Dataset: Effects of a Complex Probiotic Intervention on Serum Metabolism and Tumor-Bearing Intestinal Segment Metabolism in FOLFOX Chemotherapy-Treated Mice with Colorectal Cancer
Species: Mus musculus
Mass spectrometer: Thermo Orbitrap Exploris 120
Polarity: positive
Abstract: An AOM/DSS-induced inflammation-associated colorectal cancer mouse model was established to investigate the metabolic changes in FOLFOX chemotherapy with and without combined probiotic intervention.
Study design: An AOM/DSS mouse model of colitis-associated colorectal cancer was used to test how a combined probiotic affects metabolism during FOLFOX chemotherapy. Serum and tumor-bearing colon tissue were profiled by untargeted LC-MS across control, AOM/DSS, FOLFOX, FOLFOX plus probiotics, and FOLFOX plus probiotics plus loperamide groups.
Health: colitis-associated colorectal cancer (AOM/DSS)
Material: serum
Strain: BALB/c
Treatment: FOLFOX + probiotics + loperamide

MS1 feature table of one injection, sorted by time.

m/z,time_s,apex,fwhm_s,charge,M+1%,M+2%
556.053,76,8.0e5,17,-,-,-
136.048,76,7.1e5,5,-,-,-
1191.094,76,5.8e5,19,-,-,-
815.078,76,5.6e5,15,-,-,-
343.295,76,4.9e5,10,-,-,-
417.554,76,3.6e5,10,-,-,-
141.067,76,3.2e5,7,-,-,-
1110.590,76,2.7e5,15,-,-,-
343.041,76,2.1e5,15,-,-,-
421.549,76,1.9e5,13,-,-,-
132.677,76,1.7e5,19,-,-,-
132.455,76,1.6e5,19,-,-,-
558.051,76,1.6e5,15,-,-,-
178.040,76,1.4e5,15,-,-,-
179.036,76,1.4e5,5,-,-,-
536.165,76,1.3e5,16,-,-,-
85.076,76,1.2e5,7,-,-,-
825.064,76,5.9e5,16,-,-,-
419.552,76,4.0e5,18,-,-,-
183.996,76,2.4e5,10,-,-,-
110.035,76,2.3e5,7,-,-,-
552.559,76,2.1e5,21,-,-,-
199.970,76,2.0e5,11,-,-,-
119.035,76,2.0e5,6,-,-,-
180.037,76,1.6e5,7,-,-,-
129.066,77,1.1e6,17,-,-,-
454.389,77,9.7e5,12,-,-,-
181.053,77,9.1e5,7,-,-,-
1186.102,77,5.4e5,19,-,-,-
371.167,77,2.9e5,3,-,-,-
186.944,77,2.3e5,19,-,-,-
482.324,77,1.9e5,32,-,-,-
1118.578,77,1.5e5,19,-,-,-
346.038,77,1.5e5,17,-,-,-
985.071,77,1.4e5,20,-,-,-
871.077,78,9.6e5,20,-,-,-
100.039,78,5.7e5,28,-,-,-
137.059,78,3.1e5,7,-,-,-
685.203,78,2.9e5,58,-,-,-
827.060,78,2.2e5,15,-,-,-
443.057,78,1.9e5,15,-,-,-
223.071,78,1.6e5,5,-,-,-
258.108,78,5.1e5,5,-,-,-
259.092,78,4.1e5,6,-,-,-
472.342,78,3.9e5,11,-,-,-
978.083,78,3.5e5,20,-,-,-
456.405,78,3.3e5,9,1,48,-
713.132,78,2.0e5,5,-,-,-
338.341,78,1.8e5,30,-,-,-
163.042,78,1.7e5,5,-,-,-
999.744,78,1.5e5,9,-,-,-
177.039,78,1.3e5,3,-,-,-
1113.087,78,1.3e5,13,1,110,-
128.082,78,1.2e5,15,-,-,-
72.044,78,1.2e5,3,-,-,-
756.552,78,1.1e5,5,-,-,-
149.071,78,1.0e5,4,-,-,-
1115.583,79,4.5e5,22,-,-,-
455.392,79,2.8e5,12,-,-,-
392.051,79,1.6e5,11,-,-,-
910.073,79,1.5e5,5,-,-,-
160.060,79,1.4e5,11,-,-,-
903.578,79,1.3e5,7,-,-,-
979.413,79,1.2e5,11,-,-,-
724.013,79,1.1e5,5,-,-,-
86.953,79,1.0e5,10,-,-,-
1037.076,80,2.5e5,29,-,-,-
809.588,80,2.0e5,6,-,-,-
442.388,80,1.8e5,13,-,-,-
1086.751,80,1.4e5,19,-,-,-
143.081,80,1.3e5,9,-,-,-
291.999,80,1.2e5,10,-,-,-
208.097,80,1.1e5,5,-,-,-
263.102,80,5.8e5,5,-,-,-
179.036,80,1.2e5,11,-,-,-
880.065,80,1.0e5,11,-,-,-
170.970,81,2.0e5,22,-,-,-
715.563,81,1.3e5,7,-,-,-
498.058,81,1.2e5,5,-,-,-
976.085,81,1.2e5,9,-,-,-
97.040,81,1.2e5,14,-,-,-
74.060,81,1.1e5,6,-,-,-
91.966,81,1.1e5,7,-,-,-
1112.588,82,4.2e5,22,-,-,-
716.557,82,1.1e5,6,-,-,-
440.373,82,2.3e5,9,-,-,-
999.079,82,1.7e5,19,-,-,-
610.055,82,1.6e5,5,-,-,-
1039.075,82,1.1e5,6,-,-,-
451.361,82,1.0e5,7,-,-,-
709.042,83,1.6e5,5,-,-,-
1088.082,83,1.5e5,15,-,-,-
1069.084,83,1.0e5,9,-,-,-
982.742,83,9.6e4,5,-,-,-
158.117,84,5.4e5,3,-,-,-
713.036,84,4.2e5,5,-,-,-
430.380,84,3.1e5,12,-,-,-
717.030,84,2.2e5,5,-,-,-
473.553,84,1.4e5,13,-,-,-
929.073,84,1.3e5,7,-,-,-
820.404,84,1.3e5,10,-,-,-
394.048,84,1.0e5,5,-,-,-
1034.080,84,3.7e5,19,-,-,-
450.358,84,3.0e5,17,-,-,-
927.075,84,1.6e5,9,-,-,-
426.320,84,1.2e5,4,-,-,-
89.849,85,6.9e5,5,-,-,-
183.051,85,4.1e5,5,-,-,-
1087.419,85,1.4e5,10,-,-,-
231.087,85,1.3e5,15,-,-,-
494.323,85,1.0e5,5,-,-,-
730.735,85,1.0e5,5,-,-,-
89.738,86,1.5e6,5,-,-,-
452.373,86,4.2e5,14,1,37,-
981.410,86,1.7e5,11,-,-,-
825.589,86,1.3e5,10,-,-,-
774.562,86,1.1e5,7,-,-,-
226.082,86,1.9e6,6,1,11,-
997.746,86,1.7e5,11,-,-,-
313.545,86,1.3e5,13,-,-,-
208.071,86,1.0e5,3,-,-,-
86.175,87,2.0e5,12,-,-,-
500.054,87,1.3e5,4,-,-,-
90.410,88,1.9e6,4,-,-,-
831.637,88,1.6e6,13,1,54,-
89.849,88,1.0e6,3,-,-,-
90.186,88,8.8e5,4,-,-,-
801.589,88,3.6e5,14,1,61,-
998.413,88,2.0e5,11,-,-,-
826.593,88,1.4e5,9,-,-,-
821.735,88,1.3e5,13,-,-,-
805.544,88,1.3e5,9,-,-,-
1194.591,88,9.7e4,5,-,-,-
120.065,88,9.2e4,3,-,-,-
130.159,88,8.8e4,5,-,-,-
90.521,88,1.1e6,4,-,-,-
89.290,88,4.3e5,11,-,-,-
839.699,88,3.6e5,15,-,-,-
773.557,88,2.1e5,13,-,-,-
846.596,88,1.3e5,7,-,-,-
859.667,88,1.3e5,5,-,-,-
1117.081,88,9.5e4,6,-,-,-
92.628,88,8.9e4,7,-,-,-
89.514,89,1.2e6,7,-,-,-
811.613,89,4.8e5,3,-,-,-
446.326,89,4.5e5,10,1,40,-
808.564,89,2.0e5,3,-,-,-
89.401,89,1.9e5,12,-,-,-
997.082,89,1.9e5,10,-,-,-
806.525,89,1.0e5,12,-,-,-
90.410,90,2.8e6,2,-,-,-
204.086,90,2.0e5,17,-,-,-
820.639,90,1.4e5,11,-,-,-
608.390,90,1.1e5,11,-,-,-
198.062,90,1.1e6,5,-,-,-
176.078,90,3.3e5,5,-,-,-
412.342,90,3.0e5,9,-,-,-
181.033,90,2.2e5,5,-,-,-
908.078,90,1.2e5,17,-,-,-
124.087,90,9.2e4,9,-,-,-
833.651,91,2.6e6,15,1,49,-
116.045,91,1.7e6,4,-,-,-
414.357,91,7.9e5,9,1,28,-
827.602,91,4.2e5,15,1,54,-
203.015,91,2.8e5,7,-,-,-
910.073,91,1.6e5,10,-,-,-
205.086,91,1.1e5,16,-,-,-
89.738,92,2.3e6,9,-,-,-
89.514,92,1.3e6,7,-,-,-
89.849,92,1.2e6,7,-,-,-
90.297,92,1.1e6,5,-,-,-
422.326,92,7.8e5,9,1,26,-
829.619,92,7.3e5,13,1,60,-
89.625,92,6.4e5,13,-,-,-
791.605,92,3.4e5,13,1,60,-
821.652,92,3.2e5,12,1,42,-
845.593,92,2.4e5,12,-,-,-
819.638,92,2.3e5,13,-,-,-
199.180,92,1.4e5,13,-,-,-
166.072,92,2.3e6,6,1,8,-
840.701,92,2.1e5,17,-,-,-
1071.083,92,1.7e5,9,-,-,-
90.055,92,1.6e5,23,-,-,-
835.666,93,2.4e6,13,1,51,18
116.107,93,4.4e5,3,-,-,-
825.684,93,4.0e5,12,1,69,-
313.139,93,2.1e5,3,-,-,-
113.071,93,1.4e5,11,-,-,-
820.071,93,1.3e5,8,-,-,-
1109.592,93,1.2e5,6,-,-,-
420.310,93,1.0e5,4,-,-,-
827.702,94,8.8e5,9,1,46,-
813.783,94,7.4e5,11,1,46,-
813.763,94,6.6e5,10,1,45,-
813.812,94,2.7e5,9,1,55,-
980.744,94,1.9e5,18,-,-,-
812.771,94,1.7e5,5,-,-,-
838.683,94,1.3e5,16,-,-,-
271.092,94,8.1e5,5,-,-,-
811.747,94,3.4e5,7,-,-,-
